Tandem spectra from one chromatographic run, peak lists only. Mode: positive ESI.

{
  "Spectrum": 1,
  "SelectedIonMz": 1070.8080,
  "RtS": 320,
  "peaks": [[500.4854,33],[643.3159,38],[679.3770,68],[680.4130,78],[723.5233,17],[723.5754,40],[1040.0317,24],[1070.8066,999]]
}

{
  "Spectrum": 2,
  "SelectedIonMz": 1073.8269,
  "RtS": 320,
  "peaks": [[540.4839,135],[664.4751,278],[723.5133,223],[723.5543,999],[724.5496,178],[1073.8118,394]]
}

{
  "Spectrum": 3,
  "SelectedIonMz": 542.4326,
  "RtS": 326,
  "peaks": [[114.0666,269],[196.9651,21],[206.9999,22],[225.0081,34],[235.0294,88],[489.4489,25],[493.4413,8],[495.3086,25],[507.3394,149],[507.3557,47],[524.3719,17],[525.4261,61],[525.4510,13],[542.4339,999]]
}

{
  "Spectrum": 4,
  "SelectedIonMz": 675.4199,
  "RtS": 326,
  "peaks": [[184.0733,111],[573.1819,10],[617.1954,11],[675.4178,999]]
}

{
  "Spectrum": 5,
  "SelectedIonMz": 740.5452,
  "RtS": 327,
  "peaks": [[88.1139,506],[184.0814,423],[350.3488,58],[557.4835,147],[557.5134,295],[681.4427,81],[711.5463,999]]
}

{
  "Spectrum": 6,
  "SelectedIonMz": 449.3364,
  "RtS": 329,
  "peaks": [[59.0626,412],[165.0946,9],[291.1783,15],[386.3420,9],[431.3835,121],[449.3387,999]]
}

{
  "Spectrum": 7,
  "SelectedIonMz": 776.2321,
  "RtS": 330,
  "peaks": [[223.0641,55],[266.9979,54],[281.0513,156],[297.0803,59],[341.0176,138],[355.0700,351],[371.1021,391],[389.1131,28],[429.0895,201],[445.1205,230],[503.1069,167],[519.1378,53],[741.1937,198],[776.2325,999]]
}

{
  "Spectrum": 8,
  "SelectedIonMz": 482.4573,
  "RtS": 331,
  "peaks": [[212.1264,61],[252.2655,99],[264.2643,545],[282.2768,93],[446.4336,118],[447.4198,59],[464.4117,22],[464.4464,999],[465.3951,59],[465.4242,135]]
}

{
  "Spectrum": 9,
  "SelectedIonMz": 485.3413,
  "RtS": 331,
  "peaks": [[59.0624,999],[59.0674,244],[450.4447,138],[467.3391,423]]
}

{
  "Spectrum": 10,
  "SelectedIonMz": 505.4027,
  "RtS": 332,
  "peaks": [[59.0630,999],[219.1805,247]]
}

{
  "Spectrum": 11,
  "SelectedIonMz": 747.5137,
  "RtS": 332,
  "peaks": [[125.0016,36],[184.0734,999],[301.1397,369],[469.3223,124],[469.3595,172],[469.3861,122],[491.3618,48],[575.5118,103],[689.5635,613],[729.5546,43],[729.5840,116],[741.5536,165],[742.5393,44],[747.5186,358]]
}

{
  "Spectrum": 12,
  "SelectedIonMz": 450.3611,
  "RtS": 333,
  "peaks": [[59.0631,999],[60.0579,64],[60.0693,145],[60.0846,97],[391.3402,82],[391.3607,493]]
}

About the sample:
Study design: Lipidomics of HuH-7_Lok liver cells with stable overexpression of NAFLD-associated genes (TM6SF2 wild type and E167K variant) or antisense knockdown, grown in delipidated serum medium and loaded with oleic acid. The design compares variant and wild-type overexpression with vector controls, and knockdown with scrambled controls.
Sample: method: positive mode QTOF; run type: pooled QC
Title: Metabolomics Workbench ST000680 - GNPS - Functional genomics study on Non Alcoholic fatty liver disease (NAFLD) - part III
